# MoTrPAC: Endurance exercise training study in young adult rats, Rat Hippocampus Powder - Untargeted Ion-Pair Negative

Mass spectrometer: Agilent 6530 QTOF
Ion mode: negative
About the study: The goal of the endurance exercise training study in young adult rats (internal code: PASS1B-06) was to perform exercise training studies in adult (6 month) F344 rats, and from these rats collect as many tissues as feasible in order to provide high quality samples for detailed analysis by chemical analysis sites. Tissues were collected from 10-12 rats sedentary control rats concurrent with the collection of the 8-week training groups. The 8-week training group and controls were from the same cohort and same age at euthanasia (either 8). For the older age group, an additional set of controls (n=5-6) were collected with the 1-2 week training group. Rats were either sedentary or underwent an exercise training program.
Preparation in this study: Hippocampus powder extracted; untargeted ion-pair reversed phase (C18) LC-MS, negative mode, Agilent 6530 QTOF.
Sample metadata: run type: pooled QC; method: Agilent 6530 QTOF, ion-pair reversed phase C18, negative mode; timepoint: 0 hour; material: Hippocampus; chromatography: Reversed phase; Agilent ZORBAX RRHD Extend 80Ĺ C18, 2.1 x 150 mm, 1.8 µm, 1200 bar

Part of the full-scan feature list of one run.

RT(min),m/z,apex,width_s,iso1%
7.05,724.927,9.2e2,7,-
7.07,746.963,1.2e3,11,-
7.07,664.963,1.2e3,16,-
7.07,593.019,1.1e3,13,-
7.07,700.935,8.5e2,8,-
7.07,788.957,8.1e2,12,-
7.08,558.957,1.2e3,19,-
7.08,616.924,1.1e3,12,-
7.08,786.980,1.0e3,16,-
7.08,627.006,9.5e2,10,-
7.08,589.977,8.6e2,10,-
7.10,628.992,2.2e3,10,-
7.10,638.971,1.1e3,24,-
7.10,804.949,9.7e2,11,-
7.10,382.983,8.8e2,13,-
7.10,762.962,8.4e2,32,-
7.12,642.945,9.1e2,24,-
7.12,424.000,8.6e2,10,-
7.12,490.990,8.4e2,28,-
7.13,640.946,1.7e3,11,-
7.13,434.952,1.0e3,32,-
7.13,740.930,8.6e2,9,-
7.13,494.930,8.5e2,11,-
7.15,622.969,2.3e3,3,-
7.15,117.929,1.1e3,13,-
7.17,662.984,1.4e3,14,-
7.18,829.081,1.0e3,9,-
7.18,882.024,9.3e2,6,-
7.18,551.033,8.6e2,14,-
7.18,601.930,8.6e2,7,-
7.20,954.615,2.3e3,5,-
7.20,800.023,1.9e3,8,-
7.20,884.047,1.7e3,7,-
7.20,826.106,1.4e3,8,-
7.20,820.092,1.3e3,7,-
7.20,482.978,1.2e3,9,-
7.20,902.089,1.0e3,7,-
7.20,880.032,9.8e2,7,-
7.20,490.111,9.5e2,7,-
7.20,677.972,8.4e2,7,-
